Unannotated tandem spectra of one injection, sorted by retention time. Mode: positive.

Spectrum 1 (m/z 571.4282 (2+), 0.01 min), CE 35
strong (>30%): 133.0853 173.4598 177.1114
medium (5-30%): 116.9961 117.0900 124.6433 128.4178 129.2185 134.0887 135.3882 159.4592 173.4491 173.4725 180.9922 190.4917 206.2834 221.1371 242.4019 261.7024 343.0596 347.8074 406.5872 630.2175 672.9113 950.7261 976.8180 1024.0645

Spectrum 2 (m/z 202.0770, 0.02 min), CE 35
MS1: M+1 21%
strong (>30%): 202.0770
medium (5-30%): 173.4607
weak (<5%): 70.2794 71.1030 74.7927 75.4759 75.8458 79.4375 81.4308 81.5796 87.7830 116.3135 157.2173 176.6118 183.9419

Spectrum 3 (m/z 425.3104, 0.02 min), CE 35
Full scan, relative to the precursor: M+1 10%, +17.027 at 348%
strong (>30%): 173.4589
medium (5-30%): 69.2605 70.9134 105.4692 110.4680 192.1909 398.9113

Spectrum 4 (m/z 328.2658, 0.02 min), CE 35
strong (>30%): 75.0257 93.0362 98.9837 117.0725
medium (5-30%): 83.8706 89.0594 138.8168 147.0191 164.9784 172.9740 223.9324 271.7754

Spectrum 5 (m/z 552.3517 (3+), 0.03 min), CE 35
strong (>30%): 173.4576 177.1112 197.9569 388.5600 402.3145 426.5986 488.2458 524.5585 535.4557 1248.9708
medium (5-30%): 172.2898 201.9677

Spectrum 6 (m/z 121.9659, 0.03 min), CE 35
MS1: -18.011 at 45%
strong (>30%): 69.0614 93.0571 116.0168

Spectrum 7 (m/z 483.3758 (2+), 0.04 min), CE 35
strong (>30%): 173.4595
medium (5-30%): 96.2851 103.9403 113.5784 125.7870 133.0856 154.4719 164.8486 177.1113 283.1734 296.0758 379.2977 424.9944 439.6600 440.7761 560.8043 661.6808
weak (<5%): 96.7005 101.3756

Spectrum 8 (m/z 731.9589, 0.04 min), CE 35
strong (>30%): 89.0599 133.0863 177.1124
medium (5-30%): 87.1216 156.1891 253.2571

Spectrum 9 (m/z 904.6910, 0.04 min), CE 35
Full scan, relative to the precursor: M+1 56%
strong (>30%): 103.8973 105.8680 113.9662 116.0305 123.1106 131.9773 133.0853 134.0886 143.8858 158.2086 170.1765 178.0488 179.2286 183.8483 183.8895 198.9159 444.1453 511.5227 669.9347 726.2863 791.0497 795.0558

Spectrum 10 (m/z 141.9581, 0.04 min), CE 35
strong (>30%): 51.1886 62.7239 69.0244 72.9367 75.1975 82.7918 107.4539

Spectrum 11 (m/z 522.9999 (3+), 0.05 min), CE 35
strong (>30%): 133.0852 173.4552 173.4649 177.1110
medium (5-30%): 146.1540 154.6174 162.7164 165.3315 175.0044 185.4711 212.6313 213.7968 225.2732 253.9686 264.4995 287.8227 294.2448 514.7941 790.6871 1079.6160 1127.9301 1294.7125 1510.2766

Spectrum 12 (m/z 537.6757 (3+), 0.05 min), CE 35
strong (>30%): 135.4520 137.1346 145.0627 156.0248 169.6322 173.4565 173.4643 177.1112 214.8559 221.1373 227.2796 247.5429 249.3457 282.2790 283.2797 289.3371 384.1897 421.9681 856.1205 923.8461 1305.6809

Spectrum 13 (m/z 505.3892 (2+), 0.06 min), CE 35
strong (>30%): 133.0853 173.4600
medium (5-30%): 99.2699 110.6739 113.4524 117.5415 119.6737 125.3115 139.4956 162.5733 198.6186 202.4450 215.5974 220.8016 224.3396 235.2681 246.5077 401.7484 578.9946 999.3079

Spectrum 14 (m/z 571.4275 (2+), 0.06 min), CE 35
strong (>30%): 133.0854 173.4574 177.1113
medium (5-30%): 111.4917 123.5372 134.0886 138.2807 151.2592 153.6516 163.2011 199.6270 221.1383 226.8899 251.0884 251.9468 267.4956 365.8824 407.2141 428.7628 686.1602 953.6700

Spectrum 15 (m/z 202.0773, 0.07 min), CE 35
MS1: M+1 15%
strong (>30%): 202.0770
medium (5-30%): 173.4588
weak (<5%): 59.8774 61.1745 85.7855 150.2504 173.0182

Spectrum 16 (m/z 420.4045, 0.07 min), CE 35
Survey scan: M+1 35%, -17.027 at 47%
strong (>30%): 71.0852 89.0593 149.0220 152.8999 191.9185 374.7850 376.2619

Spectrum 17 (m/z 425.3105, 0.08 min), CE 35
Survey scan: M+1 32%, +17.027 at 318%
strong (>30%): 102.0066 104.0220 106.1147 117.0907 273.9008 378.2495 397.0727 416.9547

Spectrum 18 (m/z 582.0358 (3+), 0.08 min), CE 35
strong (>30%): 173.4626 282.2783 299.3050 537.5330
medium (5-30%): 145.3774 159.5654 170.9402 173.4556 177.1115 193.7829 195.4814 200.7466 221.1373 259.2240 501.9760 589.1241 665.2141 869.8920 1338.4042

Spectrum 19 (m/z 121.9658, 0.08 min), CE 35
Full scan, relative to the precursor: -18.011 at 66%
strong (>30%): 87.9556 93.0570 96.1220

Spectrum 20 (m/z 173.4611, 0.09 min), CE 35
strong (>30%): 54.0774 59.0344 74.9374 135.0774

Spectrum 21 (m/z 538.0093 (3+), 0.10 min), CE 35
strong (>30%): 173.4612 281.2942 282.2783
medium (5-30%): 136.8227 152.5486 154.6699 156.8171 174.2804 177.1112 198.9990 199.1253 221.1373 224.4626 228.2453 244.4457 299.3052 326.4194 381.9932 417.3939 535.2734 613.3741 688.5514 731.4436 864.9522

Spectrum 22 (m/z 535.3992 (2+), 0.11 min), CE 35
strong (>30%): 173.4588
medium (5-30%): 102.2017 107.1307 109.7803 117.0905 121.7859 131.3765 133.0854 138.4841 153.8745 175.2766 177.1115 179.1351 181.4885 184.5495 186.3322 199.1249 205.3580 216.5497 238.4664 304.3213 441.9407 471.7935 477.2458 537.2319 551.3752 567.8064 779.9104

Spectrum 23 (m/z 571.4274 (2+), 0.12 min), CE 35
strong (>30%): 133.0854 173.4623 177.1115
medium (5-30%): 110.3549 117.0903 120.0795 121.1920 124.1805 125.5382 166.4637 173.6499 184.7692 197.5163 199.6269 221.1366 254.0033 283.1734 476.9224 487.9351 506.8906 533.6501 717.3364 1018.3981 1045.9799

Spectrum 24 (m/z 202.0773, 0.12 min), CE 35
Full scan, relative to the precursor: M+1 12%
strong (>30%): 202.0771
weak (<5%): 109.1024 147.8447 198.1903

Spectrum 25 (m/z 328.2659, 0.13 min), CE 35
strong (>30%): 75.0257 93.0362 98.9837 117.0727
medium (5-30%): 87.9881 93.8799 104.9184 129.9108 232.9004 304.2297

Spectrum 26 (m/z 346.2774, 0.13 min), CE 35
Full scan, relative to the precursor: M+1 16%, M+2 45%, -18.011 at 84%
strong (>30%): 75.0257 93.0362 116.0523 117.0724 304.2294
medium (5-30%): 80.0741 124.0059 145.1632 186.1038 189.8327 207.2018 215.8891 251.0856 341.9907

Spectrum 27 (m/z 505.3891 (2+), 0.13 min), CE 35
strong (>30%): 173.4626
medium (5-30%): 105.2694 107.3072 110.7918 112.5653 121.2250 122.1409 133.0853 133.2397 152.4706 165.3108 173.4533 177.1115 196.9698 237.0043 260.3887 276.8549 283.2606 358.1489 362.7238 465.0660 488.7992 517.2366 717.7982 737.4977 764.6367 787.9376

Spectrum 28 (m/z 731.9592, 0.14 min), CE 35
strong (>30%): 89.0599 133.0862
medium (5-30%): 103.0553 152.9201 177.1127 315.0480 453.7758 502.6915 608.7287 689.7440 728.8388

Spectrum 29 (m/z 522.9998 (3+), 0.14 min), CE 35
strong (>30%): 133.0854 173.4573 242.4172 242.6366 347.5327 389.4536 395.6794 704.5872 898.1014 917.2597 1129.8632
medium (5-30%): 135.4642 145.1422 168.0382 190.1327

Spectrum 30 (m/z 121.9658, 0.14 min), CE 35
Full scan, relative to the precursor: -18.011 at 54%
strong (>30%): 53.0494 88.0898 94.0648 109.9774

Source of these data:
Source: Homo sapiens
Acquired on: Obitrap ID-X Tribrid
Study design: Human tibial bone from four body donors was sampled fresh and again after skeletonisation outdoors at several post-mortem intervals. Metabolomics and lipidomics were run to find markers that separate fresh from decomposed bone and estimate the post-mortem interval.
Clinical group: deceased body donor
Time: 2-10 days (fresh, pre-placement)
Method: HILIC, positive ESI, metabolomics
Decomposition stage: Fresh
Material: tibial bone
Data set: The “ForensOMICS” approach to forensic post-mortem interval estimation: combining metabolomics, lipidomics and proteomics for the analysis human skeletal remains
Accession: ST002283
